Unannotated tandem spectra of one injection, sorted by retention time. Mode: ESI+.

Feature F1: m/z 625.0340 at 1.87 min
mz=477.9904 int=5
mz=540.0063 int=12
mz=622.0286 int=100
mz=623.0316 int=18

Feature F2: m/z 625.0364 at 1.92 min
mz=477.9897 int=4
mz=540.0060 int=12
mz=622.0288 int=100
mz=623.0322 int=19

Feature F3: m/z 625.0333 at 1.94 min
mz=477.9890 int=4
mz=540.0064 int=11
mz=622.0287 int=100
mz=623.0322 int=18

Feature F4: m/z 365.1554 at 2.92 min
mz=189.0413 int=5
mz=207.0542 int=6
mz=233.0686 int=6
mz=251.0785 int=5
mz=277.0973 int=7
mz=305.1577 int=30
mz=306.1592 int=4
mz=321.1259 int=4
mz=363.1622 int=100
mz=365.1554 int=44

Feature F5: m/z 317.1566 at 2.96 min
mz=317.1564 int=100

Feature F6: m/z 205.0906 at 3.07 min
mz=95.0246 int=5
mz=98.9752 int=4
mz=100.9907 int=47
mz=104.0308 int=6
mz=113.0354 int=5
mz=117.0387 int=15
mz=119.0010 int=20
mz=124.9907 int=6
mz=126.0434 int=19
mz=139.0515 int=33
mz=143.0021 int=6
mz=145.0168 int=100
mz=148.0583 int=5
mz=152.0585 int=5
mz=161.0643 int=51
mz=163.0275 int=52
mz=181.0360 int=14
mz=183.0774 int=24
mz=187.0269 int=6
mz=189.0433 int=57
mz=190.0452 int=6
mz=205.0901 int=11

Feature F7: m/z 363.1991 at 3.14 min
mz=361.1834 int=58
mz=363.1987 int=100

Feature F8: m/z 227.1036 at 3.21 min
mz=100.9904 int=48
mz=117.0383 int=8
mz=119.0009 int=17
mz=124.9904 int=7
mz=126.0440 int=15
mz=139.0510 int=38
mz=143.0008 int=10
mz=145.0168 int=100
mz=146.0218 int=6
mz=148.0561 int=8
mz=152.0602 int=8
mz=161.0637 int=48
mz=163.0277 int=62
mz=174.0727 int=5
mz=181.0383 int=14
mz=183.0768 int=26
mz=187.0265 int=6
mz=189.0430 int=83
mz=205.0897 int=22
mz=207.0538 int=45
mz=225.0646 int=6
mz=227.1024 int=12

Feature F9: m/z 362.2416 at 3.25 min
mz=362.2413 int=100

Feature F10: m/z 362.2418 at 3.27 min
mz=362.2410 int=100

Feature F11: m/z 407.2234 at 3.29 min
mz=405.2087 int=21
mz=407.2249 int=100

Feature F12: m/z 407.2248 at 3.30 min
mz=405.2097 int=100
mz=407.2244 int=56

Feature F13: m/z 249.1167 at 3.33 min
mz=100.9913 int=48
mz=119.0028 int=18
mz=124.9918 int=11
mz=126.0438 int=11
mz=139.0511 int=34
mz=143.0015 int=8
mz=145.0166 int=100
mz=146.0210 int=6
mz=148.0553 int=7
mz=152.0602 int=7
mz=161.0649 int=73
mz=163.0275 int=57
mz=174.0724 int=12
mz=181.0367 int=15
mz=183.0774 int=27
mz=189.0435 int=88
mz=190.0465 int=7
mz=205.0898 int=24
mz=207.0539 int=62
mz=227.1044 int=29
mz=233.0692 int=79
mz=249.1162 int=43

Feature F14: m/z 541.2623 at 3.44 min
mz=481.2624 int=15
mz=539.2669 int=100
mz=541.2632 int=36

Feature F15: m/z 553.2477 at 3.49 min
mz=133.0871 int=4
mz=495.2466 int=23
mz=496.2378 int=5
mz=553.2468 int=100

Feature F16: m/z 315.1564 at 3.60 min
mz=100.9912 int=13
mz=139.0507 int=17
mz=145.0168 int=44
mz=161.0641 int=29
mz=163.0281 int=32
mz=174.0716 int=23
mz=183.0768 int=22
mz=189.0433 int=66
mz=196.0855 int=28
mz=205.0922 int=10
mz=207.0533 int=46
mz=218.0987 int=13
mz=227.1037 int=13
mz=233.0697 int=100
mz=240.1109 int=12
mz=249.1171 int=10
mz=251.0804 int=42
mz=259.0844 int=12
mz=271.1301 int=12
mz=277.0954 int=45
mz=293.1431 int=36
mz=315.1551 int=97

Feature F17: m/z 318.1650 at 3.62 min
mz=163.0295 int=33
mz=234.0729 int=28
mz=237.1447 int=73
mz=246.1485 int=100
mz=251.0812 int=38
mz=283.1291 int=26
mz=315.6569 int=26

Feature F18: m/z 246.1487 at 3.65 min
mz=142.0698 int=6
mz=148.0066 int=6
mz=166.0190 int=8
mz=169.0894 int=5
mz=174.1042 int=10
mz=178.0952 int=4
mz=183.1086 int=11
mz=184.0290 int=11
mz=187.0987 int=11
mz=192.1192 int=5
mz=196.1124 int=5
mz=201.1282 int=10
mz=202.1268 int=4
mz=210.1298 int=12
mz=215.1353 int=12
mz=219.1317 int=27
mz=224.1386 int=9
mz=228.1385 int=81
mz=237.1429 int=100
mz=246.1483 int=40

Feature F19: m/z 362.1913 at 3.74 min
mz=89.0591 int=12
mz=133.0845 int=13
mz=145.0162 int=3
mz=163.0285 int=7
mz=177.1123 int=3
mz=189.0437 int=6
mz=190.0471 int=3
mz=207.0537 int=6
mz=218.0991 int=4
mz=233.0687 int=5
mz=234.0749 int=4
mz=240.1100 int=3
mz=241.1143 int=2
mz=252.0808 int=2
mz=277.0965 int=6
mz=278.0975 int=3
mz=321.1227 int=2
mz=337.6731 int=7
mz=359.1851 int=5
mz=359.6852 int=22
mz=360.1873 int=4
mz=362.1897 int=100

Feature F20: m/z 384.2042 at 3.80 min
mz=89.0596 int=9
mz=133.0852 int=7
mz=144.0758 int=2
mz=145.0174 int=3
mz=163.0284 int=2
mz=174.0719 int=2
mz=177.1122 int=4
mz=189.0430 int=3
mz=196.0857 int=3
mz=207.0525 int=2
mz=208.0580 int=1
mz=233.0699 int=6
mz=234.0745 int=2
mz=240.1127 int=1
mz=251.0782 int=2
mz=277.0945 int=3
mz=359.6857 int=2
mz=381.1939 int=4
mz=381.6975 int=12
mz=382.1988 int=5
mz=382.6986 int=1
mz=384.2041 int=100

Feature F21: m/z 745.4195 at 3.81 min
mz=745.4195 int=100

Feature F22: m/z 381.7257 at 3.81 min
mz=89.0605 int=74
mz=133.0852 int=79
mz=144.0775 int=19
mz=145.0172 int=26
mz=161.0658 int=33
mz=163.0276 int=17
mz=174.0730 int=30
mz=177.1113 int=42
mz=189.0428 int=66
mz=196.0850 int=35
mz=207.0529 int=38
mz=218.0970 int=37
mz=233.0695 int=100
mz=249.1214 int=19
mz=251.0802 int=49
mz=262.1259 int=17
mz=277.0963 int=74
mz=321.1191 int=26
mz=337.1707 int=19
mz=359.1809 int=61
mz=359.6877 int=20
mz=365.1480 int=19

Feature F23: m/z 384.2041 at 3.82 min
mz=89.0582 int=7
mz=133.0846 int=9
mz=144.0755 int=2
mz=145.0179 int=2
mz=152.0578 int=2
mz=161.0665 int=4
mz=174.0727 int=3
mz=177.1102 int=3
mz=189.0447 int=6
mz=218.0944 int=3
mz=233.0696 int=7
mz=277.0932 int=3
mz=278.0908 int=2
mz=321.1180 int=2
mz=359.1799 int=2
mz=359.6842 int=2
mz=381.1947 int=4
mz=381.6960 int=12
mz=382.1942 int=5
mz=382.6924 int=2
mz=384.2032 int=100

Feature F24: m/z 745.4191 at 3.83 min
mz=743.4081 int=1
mz=745.4218 int=100

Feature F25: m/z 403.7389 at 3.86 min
mz=89.0591 int=100
mz=133.0851 int=63
mz=144.0770 int=15
mz=145.0161 int=17
mz=163.0280 int=17
mz=174.0725 int=28
mz=177.1113 int=46
mz=189.0424 int=48
mz=196.0856 int=36
mz=207.0535 int=31
mz=218.0986 int=29
mz=233.0682 int=94
mz=240.1122 int=47
mz=251.0804 int=39
mz=262.1233 int=25
mz=277.0958 int=56
mz=284.1375 int=17
mz=321.1205 int=40
mz=359.1827 int=17
mz=365.1504 int=24
mz=381.1959 int=72
mz=381.6942 int=26

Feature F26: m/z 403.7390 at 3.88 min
mz=89.0605 int=71
mz=100.9894 int=28
mz=133.0864 int=82
mz=144.0762 int=39
mz=145.0186 int=29
mz=174.0720 int=41
mz=177.1113 int=63
mz=183.0742 int=33
mz=189.0448 int=60
mz=218.0984 int=49
mz=227.1051 int=37
mz=233.0704 int=93
mz=240.1103 int=41
mz=251.0825 int=36
mz=262.1232 int=35
mz=277.0955 int=100
mz=284.1391 int=26
mz=321.1217 int=45
mz=359.1781 int=26
mz=365.1517 int=25
mz=381.1956 int=55
mz=391.1678 int=28

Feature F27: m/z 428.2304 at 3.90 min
mz=89.0596 int=3
mz=133.0852 int=4
mz=144.0776 int=1
mz=166.0895 int=1
mz=177.1111 int=3
mz=189.0421 int=2
mz=196.0851 int=1
mz=218.0981 int=1
mz=221.1378 int=1
mz=233.0695 int=3
mz=240.1096 int=1
mz=251.0815 int=1
mz=262.1249 int=1
mz=277.0962 int=2
mz=321.1219 int=1
mz=403.2071 int=1
mz=403.7123 int=1
mz=425.2218 int=7
mz=425.7237 int=8
mz=426.2246 int=3
mz=426.7294 int=1
mz=428.2300 int=100

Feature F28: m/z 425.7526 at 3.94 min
mz=89.0586 int=100
mz=133.0863 int=71
mz=144.0758 int=33
mz=145.0170 int=23
mz=152.8873 int=22
mz=173.0765 int=24
mz=174.0729 int=38
mz=177.1111 int=67
mz=189.0479 int=31
mz=196.0867 int=47
mz=205.0920 int=28
mz=218.0989 int=56
mz=221.1359 int=24
mz=233.0687 int=92
mz=240.1084 int=44
mz=251.0848 int=35
mz=262.1255 int=40
mz=271.1295 int=22
mz=277.0948 int=53
mz=293.1516 int=25
mz=347.1689 int=31
mz=403.2139 int=82

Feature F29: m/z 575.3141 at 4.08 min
mz=89.0587 int=1
mz=133.0861 int=2
mz=144.0766 int=1
mz=305.1639 int=1
mz=349.1809 int=1
mz=393.2147 int=1
mz=437.2321 int=2
mz=449.2421 int=1
mz=481.2583 int=1
mz=493.2649 int=1
mz=525.2851 int=1
mz=526.2962 int=1
mz=550.2957 int=1
mz=569.3167 int=1
mz=572.3047 int=10
mz=572.8067 int=6
mz=573.3081 int=2
mz=573.8090 int=1
mz=575.3142 int=100

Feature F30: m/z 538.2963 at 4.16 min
mz=89.0607 int=2
mz=133.0852 int=4
mz=144.0767 int=1
mz=166.0920 int=1
mz=177.1131 int=3
mz=233.0702 int=1
mz=535.2860 int=2
mz=535.7870 int=2
mz=538.2960 int=100

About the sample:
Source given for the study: Marine Sediment
MS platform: impact
Extract: 50% methanol
Material: marine reef sediment
Method: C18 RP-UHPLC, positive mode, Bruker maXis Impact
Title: SEED Sediment Samples Dec 2018
Tags: Marine Sediment, Reef, Soil
Repository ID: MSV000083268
